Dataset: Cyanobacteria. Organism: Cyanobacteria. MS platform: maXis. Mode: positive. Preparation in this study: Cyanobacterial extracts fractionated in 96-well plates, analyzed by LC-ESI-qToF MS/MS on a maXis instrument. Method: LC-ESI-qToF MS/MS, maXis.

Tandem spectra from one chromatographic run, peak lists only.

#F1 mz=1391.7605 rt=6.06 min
**5 to 25%** 709.3802
**25 to 60%** 708.3799
**over 60%** 707.3760

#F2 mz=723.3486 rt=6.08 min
**5 to 25%** 720.3931 719.3810 286.1871 404.2809 609.5811 721.3870 280.1225 570.9586 382.1364 371.1638 517.1968 104.0728 603.8947 361.2091 363.1824 203.0949 339.1414 704.4411 276.1431 314.1212 334.2495 519.0587 160.1143 524.8237 547.1873 217.0146 312.1455
**over 60%** 723.3472

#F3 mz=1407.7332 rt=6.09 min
**up to 5%** 742.3824 1407.7456
**5 to 25%** 725.3538 722.3019 707.3771 708.3824 726.3455 685.3991 723.4884 741.3570
**25 to 60%** 724.3517
**over 60%** 723.3479

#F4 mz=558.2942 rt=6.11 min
**up to 5%** 304.9027 395.0863 528.4867 536.5070
**5 to 25%** 382.1597 183.1169 255.9560 289.1034 149.0266 404.1929 74.0964 514.7015 456.6543 463.1158 259.8647 320.2671 184.9987 426.2023 428.6710 479.1367 261.0853 486.8695 211.0317 513.9207 548.9484 356.1736 458.9495
**over 60%** 558.2942

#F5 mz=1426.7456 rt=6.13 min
**5 to 25%** 743.3688 709.3750 1426.7452 757.3383 714.3380 734.9465 556.5238 672.3675 522.2831 545.3783 661.2672 707.5826 741.2074 720.3501 635.4249 707.4714 628.6056 710.3124 711.2872 720.3875 742.6439 418.1960 738.3710 760.3546
**25 to 60%** 708.3784
**over 60%** 707.3748 741.3600 742.3615

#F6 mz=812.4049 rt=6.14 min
**5 to 25%** 812.4022 795.3912 743.3648 594.2902 744.3643 810.3394 244.1267 165.0882 793.3495 809.3578 762.3719 446.1938 792.3940 800.1374 810.4530 796.3928 190.1236 285.1547 797.4034 134.0956 444.6733 694.2788 375.1237 203.1138 346.1607
**25 to 60%** 794.3962
**over 60%** 741.3615 742.3616

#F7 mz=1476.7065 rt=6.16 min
**5 to 25%** 759.3397 760.3412
**25 to 60%** 758.3385
**over 60%** 757.3346

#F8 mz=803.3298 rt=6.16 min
**5 to 25%** 800.3964 617.2770 713.3293 758.3163 782.3957 434.1780 799.3973 801.5054 485.2072 157.1019 242.1533 742.3676 661.2657 679.2745 206.1257 452.1922 143.0887 452.1656 453.1953 548.2374 401.1808 435.1566 149.0972 300.1091 281.1296
**25 to 60%** 741.3600 757.3300
**over 60%** 803.3310

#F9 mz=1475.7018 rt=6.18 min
**5 to 25%** 759.3381 760.3405 741.3588
**25 to 60%** 758.3378
**over 60%** 757.3349

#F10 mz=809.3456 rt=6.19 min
**5 to 25%** 743.3764 479.2267 794.4159 250.1408 594.2835 796.3881 795.3813 744.3707 298.1335 358.1448 708.2957 133.0698 608.2741 738.1807 254.1352 399.0127 408.2083 486.1897 599.2875 371.1182 642.2593 710.2836 228.1421 247.0439 282.0748 447.9109
**over 60%** 741.3600 742.3657

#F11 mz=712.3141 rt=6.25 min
**5 to 25%** 682.3070 710.3007 567.2559 609.2494 485.2060 526.2244 508.2171 116.0687 709.3635 710.4178 394.1326 528.2180 610.2673 414.1374 370.1408 629.2590 242.1189 568.2567 486.2028 381.1649 339.1488 547.2430 565.2592 684.3190 699.8118 312.1369
**25 to 60%** 627.2641
**over 60%** 712.3157

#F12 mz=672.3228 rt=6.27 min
**5 to 25%** 216.1379 598.2639 642.2950 656.3272 301.1843 513.2387 224.0484 443.1945 252.1181 187.1095 316.1260 597.2683 166.0459 244.1342 628.2888 260.1281 286.1345 669.2834 670.2881 280.1052 624.3099 657.3348 298.1214 281.1140
**25 to 60%** 641.2977 672.3242 596.2657
**over 60%** 640.2997

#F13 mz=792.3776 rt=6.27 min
**5 to 25%** 339.1503 757.4036 632.3187 422.1839 747.9359 756.4009 565.2670 790.3446 776.4833 595.2019 644.2900 633.3127 164.0721 321.1334 208.1335 426.1657 549.2925 584.2315 284.1676 307.0753 224.1348 677.4084 705.3012 336.1488 409.2060
**25 to 60%** 651.2603 776.3865
**over 60%** 792.3798

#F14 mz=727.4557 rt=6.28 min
**5 to 25%** 712.3525 344.2232 713.3546 202.1252 296.1608 473.3003 318.1695 524.6965 362.1215 581.2097 274.1530 541.2220 714.3793 711.7710 437.1848 286.1389 465.3158 499.7323 520.0616 696.3203 713.3058 306.0926 166.1178 285.2220 342.3133 377.2235 409.1496
**over 60%** 727.4570

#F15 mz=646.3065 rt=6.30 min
**5 to 25%** 646.3139 631.3014 189.0770 359.1990 184.0929 216.1373 280.1102 244.1296 282.1015 221.0262 341.1252 123.0389 632.3063 143.0887 164.0773 263.1573 281.1138 468.7308 218.1156 150.9760 201.0826 218.1832 262.9282 294.1676
**25 to 60%** 629.3054 630.2967 224.0473
**over 60%** 628.2966

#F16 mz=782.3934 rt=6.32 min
**5 to 25%** 384.2038 348.2348 392.2172 346.2159 780.3515 780.3910 768.3673 214.1179 109.0628 364.2271 225.1253 104.0688 294.1389 531.2471 748.3089 763.3646 765.4816 184.0943 229.1381 331.2150 661.2523 663.2603
**25 to 60%** 766.3862 383.2019 765.3892 767.3873
**over 60%** 782.3948 764.3862

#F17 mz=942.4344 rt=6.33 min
**5 to 25%** 723.3354 725.3458 926.4971 335.1196 407.1997 502.1466 676.3092 629.3223 928.4592 794.3195 904.9242 377.1734 904.4453 826.3526 939.4249 693.3262 345.1530 495.1717 891.4033 924.4119 751.2925 867.3821 243.0686 647.2740 299.1461 435.0654 418.2003
**over 60%** 942.4394

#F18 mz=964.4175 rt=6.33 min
**5 to 25%** 962.4054 946.4122 747.3325 116.0741 389.9768 498.2698 414.2052 920.3989 192.1175 359.1436 656.2210 917.1180 619.2356 164.1231 374.2186 241.1178 473.2701 550.2087 748.2941 871.2040 885.4536 220.0952 242.1077 366.2119 476.2752 355.9449 147.0774
**over 60%** 964.4193

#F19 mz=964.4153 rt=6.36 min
**5 to 25%** 962.4041 299.2030 380.2367 942.4764 943.4581 944.4737 665.2703 582.3426 918.3235 354.0325 516.3151 700.2856 951.4366 261.1434 120.0659 148.0745 209.1511 287.1578 419.2020 422.8690 686.7067 704.1090 856.1437 180.1400 647.5980 334.1440 347.1983
**over 60%** 964.4169

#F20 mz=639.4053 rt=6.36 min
**up to 5%** 629.3494 637.3033 637.7517 356.2040 608.7810 619.5673 295.1650 120.0877 359.1887 408.1519 631.7881 144.9947 200.1014 277.1396 383.2010 555.3087 205.1241
**5 to 25%** 618.2967 372.1732 553.2849 215.0929 123.0786 269.1506 282.1115 258.1291 229.0266 366.1813
**over 60%** 639.4064

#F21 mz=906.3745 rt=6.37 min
**up to 5%** 844.3762 631.2485 773.3255 707.2773 805.3399 806.3514 99.0453 705.2679 687.2587 807.3203 814.3329 677.2686 845.3672 870.3554 874.3364 335.1563 442.1841 747.3589 754.6070 410.2799 585.2469 586.1572 846.3715 904.2654 312.1774
**5 to 25%** 888.3738 848.3399
**over 60%** 906.3776

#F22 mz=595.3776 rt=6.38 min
**up to 5%** 142.0692 324.0967 456.8290 492.8470 559.2643 155.0705
**5 to 25%** 509.2770 433.2824 592.3407 192.1560 515.2149 95.0888 390.0985 592.4521 124.0940 434.3059 464.6549 528.4962 157.0620 149.0947 435.2188 109.1043 557.0686 347.1665 331.1721 374.6536 545.5270
**over 60%** 595.3797

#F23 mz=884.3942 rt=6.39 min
**up to 5%** 834.3562 277.0817 367.1505 172.0241 665.2883 828.3565 756.2777 867.3962 317.1156 794.3184 621.2902 835.3691 335.1240 864.4091 239.0324 852.3658 683.2843 623.2888 795.3260 512.1888 575.3066 880.4420 575.2120 421.1134
**5 to 25%** 866.3869 511.1825 838.4100
**over 60%** 884.3955

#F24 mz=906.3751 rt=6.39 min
**up to 5%** 844.3815 889.3733 805.3292 888.3664 890.3750 848.3351 786.3414 807.3442 862.3585 631.2280 806.3307 845.3666 904.4362 534.1495 688.2607 876.3422 847.3184 846.3549 626.2716 875.3561 298.1369 874.3487 850.3302 891.3622 778.2578 872.4086
**5 to 25%** 705.2706
**over 60%** 906.3777

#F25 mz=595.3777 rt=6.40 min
**up to 5%** 287.1410 513.2132 137.0990 329.2332 165.1190 518.0894 589.2886 298.2297 579.2816 359.2152 563.2013 169.0781 363.1904 547.4114 571.7442 585.6227 572.3487 189.1198 366.1243 518.1936 185.0504 211.0522 346.1868 434.3033
**5 to 25%** 537.2730 257.1278 509.2722
**over 60%** 595.3818

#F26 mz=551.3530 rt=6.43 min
**up to 5%** 450.2007 303.2027 349.0178 418.1840 527.0013 139.0305 508.2254 199.0780 215.0900 224.1408 509.0648 203.0288 452.1452 211.0897 245.1270 360.1361 467.2497 205.1554 396.6587 415.6524
**5 to 25%** 548.2219 549.2178 436.4154 537.2201 225.1609 404.1563 467.1981
**over 60%** 551.3551

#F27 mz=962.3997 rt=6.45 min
**5 to 25%** 944.3987 761.3055 599.2837 958.4296 960.4504 960.5223 281.1378 377.1038 714.7795 454.1321 792.3072 900.4150 946.3990 461.2636 489.2310 945.4515 181.1721 959.4818 291.1817 306.1728 413.2175 499.1231 209.1137 244.1371 452.1833 752.8370 244.0780
**over 60%** 962.4019

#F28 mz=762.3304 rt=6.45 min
**up to 5%** 633.2562 339.1535 660.2678 746.3072 522.2079 676.2747 617.2617 661.2673 238.1141 720.3063 680.2706 760.3250 568.2330 643.2421 642.2729 576.2347 744.3543 623.2866 603.2598 406.6657
**5 to 25%** 679.2746 678.2854 718.2986 521.2051 659.2639 621.2125
**25 to 60%** 677.2817
**over 60%** 762.3315

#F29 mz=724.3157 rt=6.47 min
**5 to 25%** 249.0857 710.3297 394.1362 690.3116 294.1490 291.1277 353.1729 412.1484 331.1249 436.1942 206.0772 238.1040 307.1293 205.0645 680.2943 709.3344 332.1248 581.2348 310.1345 706.3082 610.2528 722.3365 184.0906 148.0771 720.3682 336.1588
**25 to 60%** 708.3233
**over 60%** 724.3181

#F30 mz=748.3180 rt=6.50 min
**5 to 25%** 460.2029 712.3466 732.3223 651.2618 321.1393 317.1458 652.2595 142.0551 400.1147 728.3926 307.1208 384.1332 548.2220 651.3058 727.3651 416.1839 461.2021 730.3951 156.1057 713.3347 536.1967 728.3605 745.4057 503.2264 722.3068 733.3420 584.2462
**over 60%** 748.3175

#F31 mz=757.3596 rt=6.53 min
**5 to 25%** 161.0830 298.2091 462.2259 535.6760 659.2821 753.3211 511.2539 462.1733 563.7635 589.1002 527.7874 101.0958 156.1380 283.1676 310.0083 366.2019
**25 to 60%** 738.3347 677.2781 711.9578 755.3657 243.1307 621.2211 240.0344 739.3430 523.2138 378.1750 754.3519
**over 60%** 757.3650

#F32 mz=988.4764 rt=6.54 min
**5 to 25%** 928.4884 988.4845 689.3697 385.2056 422.1865 929.4954 909.5052 377.1681 404.1904 607.2969 347.2167 709.3836 984.5018 983.3731 104.0769 596.7419 466.2133 198.1386 354.1935 969.5226 158.0436 690.3849 128.0716 359.1057
**25 to 60%** 927.5009 707.3882 708.3857
**over 60%** 926.4924

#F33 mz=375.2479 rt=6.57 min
**up to 5%** 300.2434 373.2065 357.2834
**5 to 25%** 293.2104 183.0308 129.8842 291.8339 304.1042 283.0883 261.1400 292.2658 176.0024 318.1552 245.1517 289.1340 373.2356 203.1705 249.0936 161.1359 358.2048 120.0898 147.1184
**over 60%** 375.2489

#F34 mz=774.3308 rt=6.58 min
**up to 5%** 335.1573 758.3118 730.3018 752.3499 756.3228 551.2698 249.0818 462.1600 772.3192 772.3714 619.2671 757.3291 755.3580 753.3596 444.1506 733.2997 732.3036 754.3475 210.1134 426.1886 226.9501 618.2671 353.1682 677.2830 629.3041 621.2503 731.3109
**over 60%** 774.3330

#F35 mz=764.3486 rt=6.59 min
**5 to 25%** 762.3315 749.3430 402.1451 358.1558 517.2104 188.0729 280.1070 322.1809 518.2566 420.1558 225.1237 348.1557 384.1318 188.1275 385.1513 635.2673 615.2574 323.1979 659.2541 750.3428 330.1255 403.1449 761.3591 464.1572
**25 to 60%** 747.3368 748.3391 764.3466
**over 60%** 746.3398

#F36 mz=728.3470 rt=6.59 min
**5 to 25%** 709.3238 392.1662 711.3246 725.4485 676.2910 278.1416 384.1739 681.3068 713.3059 280.1393 712.3151 156.0957 710.3226 678.3090 713.3488 280.1060 714.3126 175.0874 296.1656 168.1167 712.3539 304.1399 276.1696
**25 to 60%** 178.0856 708.3293 726.3311 196.0931
**over 60%** 728.3441

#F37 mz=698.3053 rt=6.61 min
**5 to 25%** 695.3660 681.3301 333.1376 242.0953 696.3813 654.2693 694.4692 512.1874 332.1431 224.0927 684.3174 533.2498 613.2607 515.2641 468.2168 326.1479 595.2373 296.1060 350.1478 548.3134 642.2982 211.1041 537.1943 682.3939
**25 to 60%** 680.3286 683.3313 682.3302
**over 60%** 698.3055

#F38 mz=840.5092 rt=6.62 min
**5 to 25%** 504.3208 291.2516 287.1546 791.4676 790.4711 823.3971 837.3680 824.4926 225.1259 563.3983 607.3857 838.3725 825.4993 384.1572 774.5103 450.3351 825.4050 782.3506 780.3553 836.3825 838.4794 198.1149 424.3584 390.2778
**25 to 60%** 823.5050 822.4962
**over 60%** 840.5104 290.2465

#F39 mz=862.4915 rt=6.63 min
**up to 5%** 715.4185 827.5219 845.4882 500.2263 723.4442 226.9442 780.4359 701.4531 741.4613 860.4380 531.3427 690.2890 716.4090 727.3898 238.1111 793.4391 844.3738
**5 to 25%** 844.4883 846.4799 762.4339 847.4766 658.3929 777.4503 107.0890
**25 to 60%** 759.4326 761.4306 760.4363
**over 60%** 862.4951

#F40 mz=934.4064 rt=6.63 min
**up to 5%** 733.3057 916.3955 737.2506 917.3984 765.2473 834.3123 535.1404 922.3979 872.3964 932.4064 659.2693 918.3980 930.4800 873.4057 833.3597 890.3651 191.1394 835.3340 518.1890 834.3570 735.3125 674.2480 746.2279 932.1558 264.1623
**5 to 25%** 736.2456 764.2440
**over 60%** 934.4093

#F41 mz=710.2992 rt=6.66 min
**up to 5%** 437.2014 589.2172 468.1749 694.3453 450.1795
**5 to 25%** 339.1506 666.2769 651.2618 307.1254 422.1859 707.3801 321.1414 367.1454 668.2711 653.2652 393.1586 693.2933 696.3178 414.1594 648.2543 309.1363 634.2481 654.2669 492.2066 708.3029 366.1304 593.2322
**over 60%** 710.3015

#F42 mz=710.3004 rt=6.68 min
**5 to 25%** 666.2807 249.0829 339.1512 464.1942 277.1118 668.2690 138.0506 321.1393 224.0890 198.0761 242.0997 674.2679 694.2596 648.2593 422.1922 536.2178 639.2515 633.2697 435.1742 450.1774 451.1808 322.1500 494.2087 577.2008 695.3319 412.1511 708.3758
**over 60%** 710.3019

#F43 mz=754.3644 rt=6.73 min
**5 to 25%** 400.1658 739.3578 338.2117 345.1402 364.1889 734.3396 156.1013 336.1944 365.1873 419.1840 418.1789 741.4084 299.1447 337.1953 183.1197 218.1231 315.1178 363.1575 204.1033 402.1582 704.3417 282.1505 295.1053 735.3399
**25 to 60%** 737.3577 738.3533 754.3643
**over 60%** 736.3571

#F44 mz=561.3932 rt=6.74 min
**5 to 25%** 519.4853 193.1006 357.0984 404.8536 462.2299 520.4882 81.9463 517.7404 487.2300 334.1696 523.2341 557.7264 389.1714 454.1913 521.0014 165.0882 257.0686 506.1994 194.0809 415.6644 500.7025 425.2253 227.1331 320.2175 374.1376 405.2261 406.2295
**over 60%** 561.3954

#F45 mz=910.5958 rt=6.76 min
**up to 5%** 631.3096 894.4224 323.1406 593.2419 805.3055 897.4619 377.2157 807.3303 163.1557 518.2296 676.3030 848.4152 542.2570 657.2917 775.3246 334.1296 794.3287 892.4317 165.1445
**5 to 25%** 906.3817 907.3782 908.3692 908.4744 793.5248 776.3391 895.4142 906.4778
**over 60%** 910.5961

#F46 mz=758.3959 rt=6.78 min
**up to 5%** 310.1816 294.1583 739.3474 525.2670 382.2253 156.1009 244.1304
**5 to 25%** 743.3839 737.3575 736.3553 208.1321 368.2226 192.1381 190.1230 324.2263 404.2001 723.3752 722.3772 386.1812 405.2038 690.3516 406.1958 626.3750
**25 to 60%** 741.3887 742.3859 758.3962 738.3521
**over 60%** 740.3865

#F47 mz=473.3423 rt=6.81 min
**5 to 25%** 434.6626 171.1155 390.6568 121.1061 120.0639 262.8829 471.3034 133.0858 338.1651 343.1632 352.1655 361.1640 329.1608 337.1558 356.1926 185.0449 441.1008 320.1427 343.6769 380.6714 284.0937 206.1028 283.0146 292.8377 144.0067 205.0813 336.6590
**over 60%** 473.3426

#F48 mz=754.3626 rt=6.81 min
**5 to 25%** 737.3486 752.3210 735.3276 739.3527 322.2129 184.1013 367.1720 703.3064 711.9492 208.1318 253.1608 427.2873 190.1209 138.0897 752.4075 251.1413 671.3077 266.1584 447.2386 551.3107 294.1493 250.0841 350.2021
**25 to 60%** 738.3467 734.3379 741.3933 736.3549
**over 60%** 740.3855

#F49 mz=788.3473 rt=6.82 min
**5 to 25%** 786.3290 772.3675 786.3966 767.4036 774.3831 773.3448 771.3929 116.0740 321.1414 339.1553 692.2990 766.3947 208.1239 192.1284 294.1723 766.3485 785.4001 748.4145 730.3245 426.1532 652.2686 784.4138 699.3552 323.2444
**25 to 60%** 768.3874 770.3776 769.3867
**over 60%** 788.3469

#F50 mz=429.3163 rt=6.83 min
**5 to 25%** 131.0867 397.1382 232.0421 157.0594 427.2714 363.2470 390.7275 191.1366 241.1393 256.2109 413.2698 179.0437 344.9841 404.7253 236.0488 323.0477 386.8896 404.7774 138.9858 176.0341 407.0388 311.0777 361.1941 162.9650 173.1311 313.0957 173.9910
**over 60%** 429.3183

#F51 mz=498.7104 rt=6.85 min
**5 to 25%** 295.0718 364.1410 356.1285 381.1451 314.0923 372.6761 371.1499 422.0466 116.0676 321.1154 417.7117 339.1228 139.0327 327.2227 373.1526 393.1545 268.0220 308.0699 472.1923 311.1096 352.1103 365.1440 373.6564
**25 to 60%** 389.6569 498.7081 380.1507 355.1333
**over 60%** 389.1558
